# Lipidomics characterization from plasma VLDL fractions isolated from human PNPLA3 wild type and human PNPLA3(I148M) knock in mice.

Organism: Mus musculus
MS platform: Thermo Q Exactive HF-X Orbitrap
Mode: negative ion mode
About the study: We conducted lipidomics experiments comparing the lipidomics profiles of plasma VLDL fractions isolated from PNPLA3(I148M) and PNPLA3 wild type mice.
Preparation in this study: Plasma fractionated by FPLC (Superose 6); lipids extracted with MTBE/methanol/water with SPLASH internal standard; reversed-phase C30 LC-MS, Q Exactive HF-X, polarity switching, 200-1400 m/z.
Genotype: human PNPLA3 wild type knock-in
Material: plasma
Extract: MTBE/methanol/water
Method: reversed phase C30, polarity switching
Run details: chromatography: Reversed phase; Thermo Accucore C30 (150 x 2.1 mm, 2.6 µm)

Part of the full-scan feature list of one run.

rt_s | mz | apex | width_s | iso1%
1524 | 284.137 | 4.8e4 | 5 | -
1525 | 276.974 | 1.5e5 | 4 | -
1525 | 273.085 | 1.2e5 | 9 | -
1525 | 260.916 | 7.8e4 | 6 | -
1525 | 259.936 | 2.1e5 | 11 | -
1525 | 288.937 | 1.4e5 | 7 | -
1525 | 303.887 | 1.3e5 | 9 | -
1525 | 301.889 | 1.1e5 | 16 | -
1525 | 229.937 | 1.0e5 | 15 | -
1525 | 245.089 | 9.4e4 | 11 | -
1525 | 272.960 | 8.9e4 | 12 | -
1525 | 300.082 | 8.7e4 | 9 | -
1525 | 203.060 | 7.5e4 | 7 | -
1525 | 285.909 | 5.3e4 | 10 | -
1526 | 235.919 | 7.3e4 | 8 | -
1527 | 245.989 | 7.3e4 | 10 | -
1529 | 248.945 | 1.7e5 | 10 | -
1529 | 248.997 | 1.4e5 | 8 | -
1529 | 249.119 | 5.5e4 | 17 | -
1530 | 267.068 | 5.0e4 | 12 | -
1531 | 228.905 | 6.9e4 | 10 | -
1532 | 288.140 | 9.2e4 | 15 | -
1533 | 248.730 | 7.3e4 | 6 | -
1533 | 287.069 | 6.9e4 | 11 | -
1534 | 250.160 | 5.2e4 | 12 | -
1535 | 220.877 | 1.5e5 | 15 | -
1535 | 229.937 | 1.0e5 | 5 | -
1535 | 218.878 | 8.2e4 | 17 | -
1535 | 224.938 | 8.1e4 | 13 | -
1535 | 257.909 | 5.2e4 | 14 | -
1536 | 250.981 | 1.9e5 | 10 | -
1536 | 216.880 | 1.7e5 | 5 | -
1536 | 224.880 | 1.1e5 | 9 | -
1536 | 745.611 | 5.3e4 | 25 | -
1542 | 225.897 | 1.9e5 | 4 | -
1543 | 248.949 | 7.7e4 | 9 | -
1543 | 203.060 | 1.1e5 | 25 | -
1543 | 226.918 | 6.3e4 | 22 | -
1545 | 440.889 | 1.0e5 | 17 | -
1546 | 233.126 | 1.1e5 | 41 | -
1547 | 372.902 | 1.8e5 | 31 | -
1547 | 502.860 | 7.4e4 | 24 | -
1547 | 544.848 | 4.9e4 | 14 | -
1550 | 219.878 | 1.4e5 | 5 | -
1551 | 207.837 | 2.0e5 | 8 | -
1551 | 283.856 | 1.9e5 | 4 | -
1551 | 205.839 | 1.5e5 | 6 | -
1551 | 365.884 | 1.4e5 | 5 | -
1551 | 212.882 | 1.3e5 | 4 | -
1551 | 239.903 | 1.3e5 | 6 | -
1551 | 285.909 | 1.2e5 | 5 | -
1551 | 275.880 | 1.2e5 | 4 | -
1551 | 221.879 | 1.1e5 | 8 | -
1551 | 322.887 | 6.3e4 | 7 | -
1553 | 215.129 | 6.8e4 | 23 | -
1554 | 248.730 | 5.8e4 | 18 | -
1555 | 224.939 | 7.1e4 | 8 | -
1555 | 434.872 | 7.0e4 | 29 | -
1555 | 570.848 | 5.3e4 | 29 | -
1560 | 224.941 | 6.6e4 | 12 | -
1562 | 249.049 | 2.0e5 | 10 | -
1562 | 248.949 | 8.9e4 | 26 | -
1562 | 201.113 | 5.0e4 | 10 | -
1563 | 249.002 | 9.4e4 | 33 | -
1566 | 248.944 | 1.2e5 | 30 | -
1566 | 249.006 | 1.1e5 | 30 | -
1566 | 508.877 | 5.9e4 | 47 | -
1568 | 248.898 | 2.0e5 | 7 | -
1574 | 248.905 | 1.9e5 | 11 | -
1575 | 248.730 | 5.1e4 | 29 | -
1580 | 249.050 | 1.5e5 | 14 | -
1581 | 225.897 | 1.0e5 | 5 | -
1581 | 273.034 | 5.9e4 | 27 | -
1584 | 224.940 | 6.6e4 | 35 | -
1588 | 446.906 | 6.2e4 | 63 | -
1588 | 316.949 | 5.3e4 | 33 | -
1598 | 225.897 | 7.5e4 | 5 | -
1601 | 248.941 | 1.0e5 | 9 | -
1603 | 249.964 | 5.6e4 | 105 | -
1607 | 249.002 | 8.5e4 | 14 | -
1611 | 248.997 | 5.7e4 | 4 | -
1612 | 249.006 | 8.4e4 | 14 | -
1617 | 303.914 | 6.4e4 | 5 | -
1617 | 282.943 | 5.0e4 | 71 | -
1623 | 224.942 | 5.9e4 | 31 | -
1624 | 249.043 | 2.1e5 | 10 | -
1626 | 248.997 | 8.9e4 | 20 | -
1629 | 236.930 | 1.8e5 | 5 | -
1629 | 348.859 | 1.4e5 | 5 | -
1629 | 232.931 | 1.3e5 | 6 | -
1629 | 209.927 | 1.3e5 | 6 | -
1629 | 250.981 | 8.9e4 | 6 | -
1629 | 324.869 | 8.8e4 | 16 | -
1629 | 273.034 | 7.6e4 | 7 | -
1629 | 250.848 | 6.5e4 | 18 | -
1629 | 256.881 | 6.5e4 | 18 | -
1630 | 200.919 | 1.5e5 | 93 | -
1631 | 224.942 | 6.4e4 | 10 | -
1633 | 248.949 | 9.7e4 | 6 | -
1634 | 446.907 | 4.9e4 | 5 | -
1634 | 239.067 | 4.8e4 | 66 | -
1635 | 202.918 | 1.4e5 | 100 | -
1638 | 236.929 | 6.0e4 | 10 | -
1639 | 248.730 | 4.8e4 | 20 | -
1640 | 325.185 | 7.5e4 | 44 | -
1645 | 210.898 | 4.9e4 | 31 | -
1646 | 269.917 | 4.8e4 | 44 | -
1654 | 248.905 | 1.9e5 | 8 | -
1657 | 237.931 | 9.5e4 | 10 | -
1657 | 250.981 | 8.2e4 | 17 | -
1657 | 438.808 | 5.4e4 | 52 | -
1659 | 356.888 | 4.8e4 | 42 | -
1660 | 227.793 | 5.3e4 | 71 | -
1662 | 250.847 | 6.5e4 | 6 | -
1665 | 224.941 | 6.3e4 | 15 | -
1666 | 326.866 | 8.1e4 | 40 | -
1668 | 346.997 | 5.1e4 | 9 | -
1670 | 250.848 | 8.0e4 | 16 | -
1670 | 273.034 | 7.3e4 | 15 | -
1670 | 258.878 | 5.4e4 | 71 | -
1671 | 248.949 | 8.9e4 | 9 | -
1671 | 249.964 | 5.3e4 | 63 | -
1674 | 248.941 | 1.4e5 | 82 | -
1675 | 272.899 | 6.4e4 | 161 | -
1677 | 265.072 | 6.0e4 | 19 | -
1678 | 224.946 | 8.6e4 | 20 | -
1681 | 446.769 | 5.3e4 | 10 | -
1682 | 248.730 | 7.5e4 | 45 | -
1682 | 438.808 | 6.5e4 | 23 | -
1683 | 394.891 | 5.7e4 | 23 | -
1683 | 446.906 | 5.6e4 | 32 | -
1684 | 248.949 | 1.1e5 | 9 | -
1686 | 219.098 | 6.7e4 | 51 | -
1686 | 245.989 | 6.3e4 | 98 | -
1686 | 235.919 | 5.6e4 | 37 | -
1687 | 331.973 | 4.8e4 | 7 | -
1688 | 256.881 | 4.9e4 | 10 | -
1689 | 236.930 | 1.7e5 | 4 | -
1689 | 248.850 | 9.9e4 | 7 | -
1689 | 224.943 | 9.3e4 | 23 | -
1689 | 232.932 | 8.3e4 | 4 | -
1689 | 209.927 | 6.1e4 | 14 | -
1690 | 242.177 | 4.9e4 | 23 | -
1691 | 249.117 | 5.2e4 | 22 | -
1691 | 468.942 | 5.0e4 | 15 | -
1694 | 359.903 | 5.2e4 | 63 | -
1694 | 446.769 | 4.9e4 | 27 | -
1697 | 356.888 | 5.7e4 | 8 | -
1698 | 224.947 | 6.9e4 | 11 | -
1702 | 236.930 | 1.7e5 | 7 | -
1702 | 249.002 | 1.3e5 | 17 | -
1702 | 205.839 | 8.8e4 | 6 | -
1702 | 207.837 | 7.4e4 | 6 | -
1702 | 304.915 | 6.6e4 | 39 | -
1702 | 326.866 | 6.1e4 | 15 | -
1703 | 217.865 | 2.1e5 | 5 | -
1703 | 293.885 | 1.9e5 | 5 | -
1703 | 248.850 | 1.3e5 | 6 | -
1703 | 237.931 | 6.3e4 | 20 | -
1703 | 273.034 | 5.3e4 | 10 | -
1703 | 265.072 | 5.1e4 | 14 | -
1704 | 227.894 | 2.1e5 | 6 | -
1704 | 232.932 | 1.4e5 | 5 | -
1704 | 246.853 | 9.5e4 | 11 | -
1704 | 239.903 | 7.8e4 | 17 | -
1704 | 299.919 | 7.4e4 | 5 | -
1704 | 250.847 | 6.5e4 | 19 | -
1704 | 258.916 | 5.8e4 | 10 | -
1704 | 454.800 | 5.2e4 | 13 | -
1706 | 249.214 | 5.2e4 | 20 | -
1707 | 248.949 | 9.3e4 | 11 | -
1707 | 235.933 | 5.9e4 | 4 | -
1707 | 229.998 | 5.1e4 | 17 | -
1708 | 249.006 | 1.6e5 | 64 | -
1710 | 235.919 | 5.5e4 | 12 | -
1710 | 249.117 | 4.9e4 | 11 | -
1711 | 248.945 | 1.3e5 | 62 | -
1711 | 269.917 | 4.9e4 | 25 | -
1714 | 208.073 | 7.4e4 | 18 | -
1716 | 356.888 | 6.0e4 | 17 | -
1718 | 502.903 | 5.3e4 | 14 | -
1721 | 561.878 | 4.8e4 | 25 | -
1722 | 226.966 | 4.9e4 | 47 | -
1726 | 282.943 | 6.9e4 | 85 | -
1729 | 217.865 | 1.7e5 | 3 | -
1729 | 248.850 | 9.0e4 | 6 | -
1729 | 232.932 | 7.9e4 | 7 | -
1730 | 237.931 | 6.3e4 | 5 | -
